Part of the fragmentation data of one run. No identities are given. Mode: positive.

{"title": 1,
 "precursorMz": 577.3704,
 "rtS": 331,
 "ions": [[116.0751, 6], [120.0859, 5], [169.1379, 2], [176.1109, 8], [188.1478, 4], [245.1684, 6], [263.1425, 7], [273.1631, 3], [289.1945, 27], [290.1967, 4], [317.1888, 9], [464.2546, 2], [505.3367, 100], [506.3413, 24], [507.3445, 5]]}

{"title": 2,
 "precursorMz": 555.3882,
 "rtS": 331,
 "ions": [[103.0808, 21], [117.0969, 8], [120.0858, 6], [131.0745, 100], [132.0773, 7], [133.1059, 3], [165.0970, 3], [166.0911, 12], [175.1382, 5], [189.1159, 4], [269.2258, 4], [275.0849, 3], [277.0901, 8], [297.1894, 4], [454.3022, 6], [455.3132, 26], [456.3199, 10], [511.3383, 3], [523.3513, 10], [541.3636, 4], [553.2502, 3], [553.3030, 3]]}

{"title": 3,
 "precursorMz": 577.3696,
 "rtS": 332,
 "ions": [[289.1939, 4], [505.3365, 100], [506.3396, 26], [507.3427, 5]]}

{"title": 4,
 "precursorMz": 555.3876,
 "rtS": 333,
 "ions": [[59.0575, 3], [85.0699, 3], [103.0798, 23], [104.0842, 4], [117.0959, 7], [120.0851, 4], [131.0746, 100], [132.0777, 11], [147.1193, 2], [151.1162, 2], [166.0912, 8], [175.1370, 4], [189.1167, 5], [277.0889, 5], [357.2783, 2], [454.3023, 2], [455.3181, 10], [456.3160, 4], [523.3531, 3], [541.3693, 2], [553.3405, 3]]}

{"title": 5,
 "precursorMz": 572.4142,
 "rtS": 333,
 "ions": [[103.0800, 17], [117.0954, 4], [131.0749, 100], [132.0787, 6], [175.1367, 4], [189.1169, 8], [200.1139, 3], [247.1560, 2], [505.3365, 65]]}

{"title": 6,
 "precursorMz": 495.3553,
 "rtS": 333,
 "ions": [[84.0861, 15], [123.0483, 7], [128.0744, 14], [128.1118, 13], [130.0910, 7], [147.1194, 7], [166.1630, 8], [183.1893, 27], [184.0767, 7], [210.1524, 11], [255.1735, 100], [256.1787, 19], [320.2278, 15], [331.2309, 16], [334.2405, 9], [432.3126, 24], [433.3210, 7], [449.3365, 13], [477.3334, 32], [478.3365, 9], [492.3326, 10], [493.3346, 9]]}

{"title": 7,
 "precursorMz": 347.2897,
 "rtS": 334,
 "ions": [[67.0604, 17], [79.0601, 24], [81.0757, 47], [93.0747, 44], [95.0908, 99], [97.0698, 17], [107.0908, 40], [109.1061, 65], [121.1056, 53], [123.1212, 52], [131.0892, 20], [135.1214, 62], [137.1009, 15], [137.1376, 21], [145.1057, 20], [147.1217, 22], [149.1373, 27], [159.1216, 18], [161.1365, 30], [243.2145, 44], [261.2250, 62], [279.2352, 100]]}

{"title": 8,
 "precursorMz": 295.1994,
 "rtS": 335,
 "ions": [[81.0756, 8], [91.0618, 6], [93.0745, 10], [95.0894, 6], [105.0719, 8], [107.0908, 8], [111.0480, 7], [119.0897, 7], [123.0488, 100], [124.0534, 8], [131.0906, 7], [133.1041, 6], [134.0607, 6], [137.0638, 7], [147.1194, 6], [149.0645, 11], [151.1165, 12], [154.0800, 15], [173.0625, 6], [174.0956, 18], [203.1157, 29], [231.0954, 6]]}

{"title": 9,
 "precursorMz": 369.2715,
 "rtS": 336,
 "ions": [[72.0867, 14], [109.1051, 12], [119.0916, 10], [133.1065, 11], [135.1212, 15], [145.1035, 20], [147.1234, 10], [155.0911, 12], [157.1051, 12], [159.1209, 16], [161.1357, 16], [165.0943, 10], [177.0978, 9], [228.0508, 21], [332.2966, 8], [334.3123, 32], [335.3169, 10], [350.3091, 9], [351.3411, 13], [367.2488, 100]]}

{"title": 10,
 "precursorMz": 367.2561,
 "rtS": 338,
 "ions": [[95.0910, 23], [105.0738, 26], [119.0897, 26], [123.0877, 24], [147.1226, 23], [161.1363, 31], [334.3125, 27], [348.2951, 34], [365.2301, 100], [365.2749, 29], [365.3227, 23]]}

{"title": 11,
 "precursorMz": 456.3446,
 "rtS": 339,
 "ions": [[81.0765, 14], [85.0338, 100], [93.0751, 23], [109.1065, 17], [119.0922, 17], [121.1060, 46], [133.1056, 18], [135.1204, 33], [144.1058, 35], [145.1068, 15], [147.1202, 26], [149.1365, 19], [159.1216, 23], [161.1373, 17], [165.0960, 15], [259.2083, 15], [277.2193, 70], [278.2211, 15], [351.2537, 74], [361.2423, 16], [379.2534, 26], [393.2621, 17]]}

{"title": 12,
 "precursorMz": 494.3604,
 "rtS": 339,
 "ions": [[85.0338, 53], [107.0901, 5], [123.0484, 74], [133.1055, 7], [137.0638, 8], [144.1064, 14], [145.1087, 6], [149.1362, 7], [151.0804, 6], [159.1174, 7], [165.0923, 11], [187.1512, 6], [293.2148, 6], [305.2483, 26], [306.2566, 8], [333.1934, 6], [333.2433, 100], [334.2494, 23], [435.2773, 17], [436.2828, 9], [491.3339, 5], [492.3436, 16]]}

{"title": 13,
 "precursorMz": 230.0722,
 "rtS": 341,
 "ions": [[115.0594, 4], [128.0665, 4], [130.0344, 20], [140.0540, 5], [156.0864, 7], [158.0646, 34], [159.0300, 4], [159.0683, 4], [161.0469, 5], [168.0481, 4], [168.0818, 4], [169.0568, 47], [170.0608, 5], [174.0402, 19], [184.0265, 4], [186.0402, 5], [196.0807, 6], [197.0882, 6], [202.0355, 100], [202.0742, 9], [203.0383, 5], [215.0439, 7]]}

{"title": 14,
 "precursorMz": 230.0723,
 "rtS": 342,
 "ions": [[115.0581, 4], [130.0333, 21], [130.0687, 4], [140.0524, 5], [147.0307, 6], [156.0863, 8], [158.0648, 44], [159.0213, 6], [159.0686, 6], [168.0474, 5], [169.0557, 51], [170.0589, 5], [174.0412, 24], [182.0652, 4], [184.0809, 4], [196.0783, 5], [197.0876, 6], [202.0363, 100], [202.0728, 10], [203.0398, 8], [204.0349, 4], [215.0437, 10]]}

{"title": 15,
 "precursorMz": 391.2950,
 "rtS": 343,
 "ions": [[107.0912, 22], [121.1059, 28], [133.1057, 33], [135.1205, 32], [145.1053, 37], [147.1217, 47], [149.1368, 25], [159.1209, 42], [161.1365, 48], [185.1364, 28], [199.1523, 33], [201.1687, 29], [213.1680, 24], [215.1829, 57], [309.2603, 61], [327.2702, 74], [335.2404, 22], [337.2542, 50], [353.2501, 29], [355.2646, 100], [356.2693, 37], [373.2762, 36]]}

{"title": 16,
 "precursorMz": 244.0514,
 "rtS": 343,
 "ions": [[128.0662, 17], [146.1170, 5], [147.0303, 13], [154.0677, 6], [158.0771, 14], [161.0466, 13], [171.0315, 10], [173.0332, 6], [184.0800, 7], [188.0577, 10], [189.0410, 8], [198.0387, 10], [201.0285, 100], [202.0296, 11], [214.0346, 6], [215.0439, 12], [216.0517, 58], [217.0526, 10], [242.0333, 10]]}

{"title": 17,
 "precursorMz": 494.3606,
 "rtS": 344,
 "ions": [[85.0339, 53], [86.0369, 3], [95.0909, 3], [109.1055, 3], [111.0489, 4], [123.0485, 89], [124.0525, 6], [137.0645, 4], [144.1062, 14], [147.0473, 3], [149.0622, 3], [163.0793, 6], [165.0946, 6], [305.2503, 24], [306.2530, 5], [315.2344, 2], [333.2451, 100], [334.2487, 26], [351.2572, 4], [371.2604, 3], [435.2757, 20], [436.2792, 7]]}

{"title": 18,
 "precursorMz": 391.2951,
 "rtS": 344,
 "ions": [[105.0760, 27], [119.0903, 20], [121.1048, 25], [133.1052, 35], [135.1201, 23], [145.1042, 21], [147.1212, 34], [159.1208, 58], [161.1351, 39], [173.1373, 25], [187.1513, 22], [199.1516, 28], [201.1677, 20], [213.1659, 21], [215.1834, 32], [309.2585, 28], [327.2690, 31], [337.2534, 22], [353.2509, 26], [355.2648, 100], [356.2697, 29], [373.2777, 26]]}

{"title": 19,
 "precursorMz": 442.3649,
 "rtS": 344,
 "ions": [[81.0762, 6], [83.0919, 5], [85.0336, 100], [86.0373, 8], [95.0912, 8], [97.1065, 6], [107.0900, 6], [109.1051, 8], [111.1216, 4], [121.1055, 8], [123.1214, 8], [133.1061, 4], [135.1217, 6], [144.1061, 20], [145.1098, 5], [147.1214, 8], [149.1361, 5], [161.1377, 5], [175.1519, 6], [245.2280, 5], [263.2397, 13], [365.2711, 5]]}

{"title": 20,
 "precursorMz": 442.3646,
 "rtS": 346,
 "ions": [[69.0756, 3], [81.0753, 4], [85.0339, 100], [86.0362, 3], [95.0898, 8], [97.1066, 6], [107.0908, 5], [109.1060, 8], [119.0881, 5], [121.1056, 3], [123.1215, 4], [133.1064, 3], [135.1213, 5], [144.1059, 18], [147.1205, 5], [149.1382, 5], [157.0530, 4], [161.1359, 4], [163.1519, 4], [175.1519, 4], [245.2299, 3], [263.2390, 6]]}

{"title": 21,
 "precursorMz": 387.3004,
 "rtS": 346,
 "ions": [[105.0748, 29], [107.0898, 22], [119.0894, 27], [121.1043, 23], [133.1052, 53], [135.1204, 35], [145.1047, 34], [147.1208, 58], [149.1364, 27], [157.1069, 24], [159.1203, 100], [161.1362, 80], [171.1210, 21], [173.1350, 35], [175.1521, 22], [177.1315, 29], [185.1375, 25], [199.1516, 33], [213.1659, 33], [337.2548, 41], [369.2800, 95], [370.2839, 23]]}

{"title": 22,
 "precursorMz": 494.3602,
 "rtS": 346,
 "ions": [[85.0335, 50], [95.0886, 4], [109.1075, 5], [121.1056, 7], [123.0487, 86], [124.0523, 7], [133.1041, 5], [137.0630, 4], [144.1059, 14], [145.1059, 5], [147.1197, 5], [163.0806, 5], [165.0950, 12], [305.2513, 26], [306.2558, 6], [333.1909, 4], [333.2448, 100], [334.2494, 22], [335.2504, 5], [351.2571, 4], [435.2746, 25], [436.2784, 9]]}

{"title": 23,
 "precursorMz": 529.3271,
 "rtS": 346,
 "ions": [[95.0918, 7], [121.1062, 6], [133.1071, 11], [137.1004, 6], [137.1374, 6], [184.0790, 6], [191.1093, 7], [195.1039, 39], [196.1066, 8], [277.2195, 6], [329.1725, 7], [345.2415, 7], [369.2405, 9], [384.2564, 8], [387.2025, 6], [447.2000, 6], [458.1848, 6], [511.3083, 15], [512.3102, 11], [513.3434, 7], [526.2864, 9], [527.2998, 100]]}

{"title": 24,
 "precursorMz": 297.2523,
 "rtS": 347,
 "ions": [[67.0605, 20], [79.0592, 21], [81.0757, 63], [93.0749, 39], [95.0906, 100], [97.0699, 13], [105.0750, 20], [107.0906, 32], [109.1062, 53], [119.0902, 14], [121.1056, 33], [123.1207, 20], [131.0904, 14], [133.1064, 29], [135.1208, 38], [145.1051, 17], [147.1203, 21], [149.1373, 21], [151.1141, 13], [161.1370, 21], [261.2250, 18], [279.2345, 31]]}

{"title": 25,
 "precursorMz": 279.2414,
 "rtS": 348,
 "ions": [[67.0603, 21], [79.0600, 28], [81.0754, 79], [91.0596, 22], [93.0752, 43], [95.0904, 100], [97.0701, 15], [105.0750, 27], [107.0904, 43], [109.1058, 52], [119.0898, 19], [121.1058, 39], [123.1219, 18], [131.0903, 24], [133.1056, 22], [135.1213, 41], [145.1050, 24], [147.1201, 24], [149.1364, 21], [159.1209, 13], [161.1362, 20], [261.2250, 22]]}

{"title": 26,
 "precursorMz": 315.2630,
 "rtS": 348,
 "ions": [[67.0608, 19], [79.0602, 19], [81.0755, 76], [91.0594, 17], [93.0749, 37], [95.0906, 100], [105.0744, 17], [107.0904, 37], [109.1061, 81], [119.0902, 23], [121.1058, 42], [123.1216, 33], [131.0898, 19], [133.1055, 27], [135.1210, 42], [145.1056, 19], [147.1210, 28], [149.1366, 21], [155.1108, 20], [161.1367, 25], [261.2244, 28], [279.2343, 22]]}

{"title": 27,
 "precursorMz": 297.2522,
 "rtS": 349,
 "ions": [[67.0607, 21], [79.0601, 23], [81.0755, 69], [91.0596, 18], [93.0752, 37], [95.0904, 100], [97.1058, 15], [105.0748, 16], [107.0903, 45], [109.1057, 50], [119.0900, 17], [121.1062, 35], [123.1216, 21], [131.0894, 14], [133.1053, 22], [135.1207, 35], [145.1059, 13], [147.1204, 19], [149.1367, 18], [161.1374, 16], [261.2239, 16], [279.2350, 21]]}

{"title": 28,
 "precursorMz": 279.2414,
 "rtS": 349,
 "ions": [[67.0603, 17], [79.0605, 30], [81.0752, 79], [91.0591, 22], [93.0753, 50], [95.0906, 100], [105.0745, 27], [107.0904, 38], [109.1058, 50], [111.0852, 12], [119.0905, 23], [121.1058, 39], [123.1215, 27], [131.0893, 25], [133.1054, 28], [135.1208, 37], [145.1048, 24], [147.1214, 22], [159.1214, 13], [161.1360, 20], [173.1370, 13], [261.2230, 21]]}

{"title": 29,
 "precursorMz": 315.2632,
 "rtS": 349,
 "ions": [[67.0605, 18], [79.0598, 23], [81.0755, 72], [91.0592, 14], [93.0751, 35], [95.0905, 100], [105.0745, 17], [107.0901, 34], [109.1059, 80], [119.0898, 21], [121.1055, 42], [123.1213, 28], [131.0897, 19], [133.1059, 25], [135.1210, 40], [145.1054, 16], [147.1211, 23], [149.1366, 18], [155.1111, 19], [161.1366, 24], [261.2252, 20], [279.2352, 18]]}

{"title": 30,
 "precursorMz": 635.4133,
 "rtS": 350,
 "ions": [[131.0745, 5], [325.2359, 6], [333.2078, 3], [337.2372, 10], [563.3773, 100], [564.3809, 31], [565.3837, 7]]}

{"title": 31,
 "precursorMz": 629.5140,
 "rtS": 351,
 "ions": [[95.0915, 4], [103.0792, 14], [109.1054, 5], [117.0956, 7], [123.1194, 3], [131.0750, 100], [132.0783, 6], [133.1071, 3], [147.1207, 3], [161.1360, 2], [173.1324, 2], [175.1366, 5], [189.1154, 14], [243.2155, 3], [247.1580, 4], [261.2244, 12], [279.2348, 31], [280.2368, 5], [297.2455, 11], [563.3727, 4], [611.4862, 6], [612.4938, 3]]}

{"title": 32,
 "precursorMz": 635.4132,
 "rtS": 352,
 "ions": [[131.0749, 4], [337.2406, 4], [563.3782, 100], [564.3802, 37], [565.3822, 6]]}

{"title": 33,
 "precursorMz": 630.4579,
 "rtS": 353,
 "ions": [[103.0813, 17], [109.1068, 3], [117.0958, 9], [131.0748, 100], [132.0766, 5], [133.1023, 3], [145.1062, 3], [175.1364, 5], [189.1152, 12], [247.1597, 4], [251.1952, 2], [261.2233, 2], [279.2349, 12], [280.2408, 3], [297.2404, 3], [305.1963, 4], [563.3768, 43], [564.3824, 3], [611.4884, 6], [613.4044, 2], [628.3697, 2], [630.4531, 4]]}

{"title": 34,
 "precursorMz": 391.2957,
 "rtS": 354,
 "ions": [[107.0905, 11], [133.1058, 12], [145.1056, 69], [147.1212, 18], [149.1369, 24], [159.1205, 17], [161.1367, 14], [173.1362, 9], [185.1356, 9], [187.1523, 9], [199.1521, 25], [201.1676, 20], [213.1678, 19], [215.1835, 24], [227.1835, 13], [245.1559, 9], [309.2608, 100], [310.2640, 26], [337.2550, 21], [355.2660, 56], [356.2690, 14], [373.2760, 8]]}

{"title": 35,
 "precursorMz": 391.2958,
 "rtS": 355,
 "ions": [[95.0905, 9], [107.0895, 11], [109.1058, 9], [119.0904, 9], [133.1057, 10], [145.1054, 58], [147.1212, 21], [149.1361, 23], [159.1213, 14], [161.1360, 14], [173.1361, 9], [199.1516, 24], [201.1674, 18], [213.1672, 17], [215.1822, 22], [227.1817, 12], [245.1568, 10], [309.2611, 100], [310.2640, 24], [337.2555, 17], [355.2654, 44], [356.2690, 13]]}

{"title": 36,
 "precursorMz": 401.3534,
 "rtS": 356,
 "ions": [[107.0903, 40], [109.1064, 35], [119.0899, 28], [121.1055, 34], [123.1216, 25], [133.1077, 23], [135.1216, 59], [145.1044, 30], [147.1214, 65], [149.1371, 34], [159.1209, 32], [161.1369, 57], [163.1527, 27], [175.1517, 32], [189.1679, 31], [201.1665, 35], [203.1834, 29], [215.1850, 39], [229.1967, 23], [365.3235, 38], [383.3333, 100], [384.3351, 27]]}

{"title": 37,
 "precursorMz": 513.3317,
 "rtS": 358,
 "ions": [[97.1070, 5], [107.0899, 5], [123.0863, 6], [124.0436, 7], [125.1008, 5], [151.0782, 11], [152.0848, 7], [162.0605, 23], [191.1084, 5], [219.1419, 5], [221.1318, 20], [275.2030, 26], [276.2035, 5], [307.2303, 10], [343.1927, 5], [411.2538, 7], [413.3047, 9], [427.2446, 8], [465.2535, 5], [493.2950, 5], [495.2968, 5], [511.3046, 100]]}

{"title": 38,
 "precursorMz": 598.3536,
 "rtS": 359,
 "ions": [[145.1052, 2], [146.0646, 37], [147.0678, 3], [147.1194, 2], [162.0595, 91], [163.0637, 10], [190.0537, 59], [191.0568, 7], [199.1517, 2], [208.0643, 100], [209.0683, 12], [209.1345, 2], [227.1483, 2], [245.1557, 4], [247.1728, 3], [319.2447, 3], [337.2529, 7], [355.2658, 73], [356.2690, 19], [373.2785, 3], [462.2677, 7]]}

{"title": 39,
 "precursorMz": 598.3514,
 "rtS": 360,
 "ions": [[146.0645, 36], [147.0678, 3], [159.1223, 3], [162.0595, 100], [163.0630, 10], [190.0539, 69], [191.0577, 8], [199.1522, 2], [208.0645, 97], [209.0671, 14], [213.1666, 3], [245.1561, 4], [247.1713, 3], [273.1908, 2], [319.2460, 3], [337.2556, 4], [355.2663, 67], [356.2702, 20], [357.2679, 3], [462.2713, 7]]}

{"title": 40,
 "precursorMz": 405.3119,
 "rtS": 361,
 "ions": [[81.0753, 17], [95.0911, 19], [105.0752, 20], [109.1061, 17], [121.1061, 23], [126.0261, 24], [131.0903, 22], [133.1056, 32], [135.1219, 25], [145.1072, 28], [147.1223, 33], [159.1208, 72], [161.1356, 25], [173.1369, 27], [177.1312, 25], [199.1528, 19], [279.2359, 100], [280.2414, 20], [337.2521, 26], [355.2671, 18], [369.2817, 85], [370.2870, 29]]}

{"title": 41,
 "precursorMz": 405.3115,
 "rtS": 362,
 "ions": [[81.0752, 17], [95.0913, 23], [105.0752, 18], [107.0904, 16], [109.1066, 20], [121.1055, 16], [126.0274, 33], [133.1056, 21], [135.1215, 22], [145.1053, 15], [147.1207, 21], [149.1351, 14], [159.1207, 51], [161.1373, 21], [173.1336, 12], [199.1507, 14], [213.1698, 17], [279.2363, 100], [337.2555, 15], [369.2798, 54], [370.2837, 16], [387.2956, 13]]}

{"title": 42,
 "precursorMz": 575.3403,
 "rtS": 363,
 "ions": [[116.0751, 7], [124.1166, 8], [158.1010, 9], [172.1194, 13], [206.1027, 9], [229.1582, 10], [271.1836, 100], [272.1871, 21], [299.1790, 49], [300.1810, 10], [319.1873, 30], [320.1913, 6], [347.1817, 10], [348.1862, 2], [412.2628, 12], [413.2669, 4]]}

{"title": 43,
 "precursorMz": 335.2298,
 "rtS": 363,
 "ions": [[79.0607, 10], [109.1048, 13], [121.1076, 18], [133.1067, 10], [135.0858, 9], [135.1221, 10], [147.1205, 11], [151.0800, 100], [152.0840, 11], [191.1110, 22], [195.1027, 10], [294.2451, 15], [333.2023, 11]]}

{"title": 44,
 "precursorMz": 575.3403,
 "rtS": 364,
 "ions": [[86.1021, 2], [116.0749, 6], [124.1171, 7], [158.1009, 9], [159.1039, 2], [172.1194, 12], [206.1038, 11], [229.1576, 9], [230.1648, 2], [271.1833, 100], [272.1865, 20], [299.1773, 56], [300.1830, 8], [319.1859, 30], [320.1898, 6], [347.1815, 11], [348.1808, 2], [412.2628, 15], [413.2639, 5], [527.3251, 2]]}

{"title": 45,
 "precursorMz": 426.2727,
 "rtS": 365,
 "ions": [[95.0910, 10], [109.1068, 9], [121.1039, 5], [123.1233, 5], [133.1043, 8], [147.1198, 12], [148.0091, 7], [151.0807, 12], [151.1121, 7], [154.1642, 5], [155.0145, 14], [159.1226, 11], [161.1367, 9], [173.1443, 7], [177.1323, 5], [205.1261, 5], [211.2061, 5], [254.2496, 14], [255.2161, 8], [285.2455, 100], [286.2502, 14], [406.3018, 9]]}

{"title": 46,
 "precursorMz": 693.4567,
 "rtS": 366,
 "ions": [[131.0741, 7], [335.2234, 10], [381.2289, 7], [621.4202, 100], [622.4233, 30], [623.4279, 8], [691.4152, 5]]}

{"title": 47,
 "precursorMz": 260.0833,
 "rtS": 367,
 "ions": [[93.0760, 3], [105.0740, 3], [131.0906, 3], [133.1067, 2], [158.0635, 2], [159.0721, 3], [174.0459, 2], [175.0485, 10], [184.0789, 6], [200.0750, 4], [201.0339, 2], [202.0362, 2], [203.0452, 24], [212.0734, 5], [216.0492, 12], [217.0612, 3], [228.0510, 7], [230.0335, 8], [245.0534, 100], [246.0577, 14], [247.0452, 5]]}

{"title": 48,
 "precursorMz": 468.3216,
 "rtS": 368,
 "ions": [[86.1007, 3], [95.0902, 5], [104.1121, 13], [105.0759, 2], [123.1218, 3], [125.0051, 5], [131.0756, 2], [135.1168, 3], [141.0183, 5], [147.1209, 3], [161.1368, 3], [165.0961, 4], [184.0771, 100], [185.0800, 7], [258.1129, 3], [261.1330, 2], [285.2462, 4], [351.2554, 11], [395.3002, 3], [432.2787, 3], [450.2988, 8], [465.2736, 3]]}

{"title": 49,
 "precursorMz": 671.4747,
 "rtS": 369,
 "ions": [[103.0806, 16], [117.0945, 6], [131.0744, 100], [132.0783, 7], [171.1091, 3], [175.1362, 4], [189.1152, 5], [204.0926, 2], [233.1816, 2], [245.0876, 3], [335.2227, 11], [357.2015, 4], [359.2216, 3], [360.2546, 10], [361.2198, 3], [361.2587, 3], [362.2683, 8], [363.2630, 3], [369.1976, 3], [668.4799, 6], [669.4085, 2], [669.4836, 3]]}

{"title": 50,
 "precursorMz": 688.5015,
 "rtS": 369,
 "ions": [[103.0803, 11], [117.0952, 10], [131.0752, 100], [132.0786, 6], [161.1328, 2], [175.1364, 3], [189.1164, 13], [247.1580, 6], [277.2174, 4], [305.1981, 2], [335.2211, 9], [379.1861, 2], [379.2450, 3], [621.4183, 25], [622.4304, 2], [671.4619, 3], [672.4550, 2]]}

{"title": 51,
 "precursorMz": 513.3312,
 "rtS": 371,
 "ions": [[104.1115, 21], [118.0911, 32], [119.0931, 4], [124.0440, 72], [125.0039, 4], [135.1197, 4], [151.0824, 4], [184.0768, 100], [201.1659, 4], [247.1714, 7], [271.1830, 9], [355.2646, 23], [356.2687, 4], [357.2798, 10], [391.1134, 18], [415.2786, 4], [431.2469, 5], [449.2577, 12], [467.2695, 11], [495.3087, 5], [496.3088, 4], [511.3017, 45]]}

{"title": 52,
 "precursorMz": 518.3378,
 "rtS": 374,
 "ions": [[86.1021, 5], [104.1117, 20], [124.0438, 6], [125.0042, 5], [184.0774, 100], [185.0808, 4], [258.1150, 3], [393.1306, 9], [431.2483, 5], [449.2595, 10], [450.2635, 3], [467.2695, 6], [468.2727, 2], [500.3123, 3], [515.3343, 8], [516.3402, 3]]}

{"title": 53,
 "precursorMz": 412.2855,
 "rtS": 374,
 "ions": [[95.0914, 15], [109.1061, 12], [119.0890, 13], [121.1062, 13], [133.1066, 15], [135.1213, 20], [147.1209, 25], [149.1359, 14], [161.1358, 13], [163.1548, 13], [175.1526, 12], [189.1665, 11], [201.1680, 14], [215.1811, 18], [221.1517, 10], [238.2553, 12], [247.1713, 14], [249.1841, 11], [261.1858, 10], [355.2651, 13], [357.2829, 100], [358.2832, 12]]}

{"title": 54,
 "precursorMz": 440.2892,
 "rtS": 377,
 "ions": [[95.0899, 6], [107.0894, 5], [109.1042, 7], [116.0745, 7], [133.1058, 5], [147.1206, 7], [158.0959, 9], [159.1215, 8], [161.1366, 13], [165.0947, 8], [173.1379, 7], [175.1233, 9], [185.1365, 7], [187.1523, 7], [189.1649, 5], [268.2664, 13], [299.2609, 100], [300.2628, 21], [357.2767, 5], [421.3470, 7], [437.3514, 25], [438.3517, 17]]}

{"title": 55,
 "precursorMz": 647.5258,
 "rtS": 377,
 "ions": [[81.0763, 3], [95.0903, 5], [109.1058, 5], [121.1050, 3], [123.1211, 6], [135.1211, 5], [137.1369, 3], [147.1205, 5], [149.1360, 2], [161.1366, 3], [165.1321, 2], [179.1481, 3], [209.1570, 4], [243.2139, 6], [261.2241, 26], [262.2277, 4], [279.2348, 100], [280.2377, 20], [297.2451, 28], [298.2490, 6], [315.2552, 3], [335.2239, 3]]}

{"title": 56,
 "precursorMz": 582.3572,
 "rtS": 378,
 "ions": [[128.0537, 2], [146.0643, 100], [147.0675, 10], [159.1212, 2], [174.0588, 63], [175.0619, 8], [192.0692, 83], [193.0730, 11], [199.1516, 3], [213.1668, 2], [245.1580, 5], [247.1721, 2], [337.2543, 3], [355.2657, 69], [356.2693, 19], [357.2729, 3]]}

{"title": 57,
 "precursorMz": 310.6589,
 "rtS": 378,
 "ions": [[119.0890, 10], [121.1052, 6], [123.0485, 7], [145.1055, 10], [147.1235, 9], [157.1054, 7], [159.1233, 7], [161.1382, 6], [186.0271, 9], [199.1528, 6], [202.0195, 11], [204.0335, 9], [220.0328, 28], [222.0461, 16], [230.0159, 14], [238.0429, 31], [240.0555, 23], [248.0258, 40], [266.0363, 100], [267.0407, 15], [284.0478, 16], [293.2132, 21]]}

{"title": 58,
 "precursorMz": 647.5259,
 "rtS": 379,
 "ions": [[81.0752, 3], [95.0901, 6], [109.1061, 6], [121.1058, 3], [123.1217, 3], [135.1208, 4], [137.1372, 5], [147.1204, 3], [161.1364, 3], [179.1461, 3], [209.1568, 3], [223.1728, 2], [243.2130, 6], [261.2241, 21], [262.2276, 4], [279.1756, 2], [279.2348, 100], [280.2379, 22], [281.2397, 2], [297.2452, 27], [298.2473, 6], [315.2570, 3]]}

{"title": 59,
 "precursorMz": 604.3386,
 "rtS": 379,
 "ions": [[146.0651, 6], [174.0603, 3], [192.0698, 4], [193.0718, 3], [214.0511, 100], [215.0548, 11], [313.1983, 3], [341.1869, 3], [355.2654, 7], [356.2686, 3], [413.2689, 37], [414.2712, 12], [421.0728, 3], [431.2797, 4]]}

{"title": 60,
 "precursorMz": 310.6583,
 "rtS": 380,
 "ions": [[105.0756, 8], [107.0906, 8], [119.0908, 7], [133.1059, 9], [145.1059, 11], [159.1233, 9], [173.1378, 7], [185.1362, 8], [186.0261, 12], [202.0213, 18], [204.0371, 12], [220.0321, 24], [222.0481, 18], [230.0154, 17], [238.0419, 47], [240.0585, 25], [248.0260, 43], [254.2059, 9], [266.0372, 100], [267.0372, 11], [284.0486, 12], [293.2166, 7]]}

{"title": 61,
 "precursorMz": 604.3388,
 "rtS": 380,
 "ions": [[146.0628, 4], [174.0575, 3], [192.0684, 5], [193.0714, 3], [214.0511, 100], [215.0549, 14], [313.1964, 3], [355.2667, 9], [356.2704, 3], [413.2691, 34], [414.2722, 9], [415.2779, 2], [421.0700, 3], [431.2775, 5]]}

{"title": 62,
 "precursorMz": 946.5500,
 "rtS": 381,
 "ions": [[116.0748, 28], [229.1589, 44], [263.1425, 98], [287.1773, 52], [315.1736, 100], [384.2322, 33], [412.2256, 75], [428.2591, 63], [438.2415, 38], [456.2499, 31], [462.2398, 98], [463.2437, 38], [525.3085, 60], [541.3397, 40], [569.3334, 57], [570.3390, 28], [577.3024, 82], [603.3226, 29], [716.4011, 62], [717.4084, 40], [831.4661, 65], [832.4719, 40]]}

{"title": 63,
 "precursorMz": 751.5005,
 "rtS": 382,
 "ions": [[131.0750, 25], [132.0777, 8], [437.2027, 8], [679.4622, 100], [680.4631, 38], [681.4706, 8]]}

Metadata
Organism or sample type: Mus musculus
Instrument: impact
Treatment: Trypanosoma cruzi infection (CL+Luc)
Infection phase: pre
Material: feces
Health: Chagas disease (infected)
Latitude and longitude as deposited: 32.84 N, 117.26 W
Time: day 0 post-infection
Method: LC-MS C18 positive ESI, maXis Impact
Extract: 50% methanol
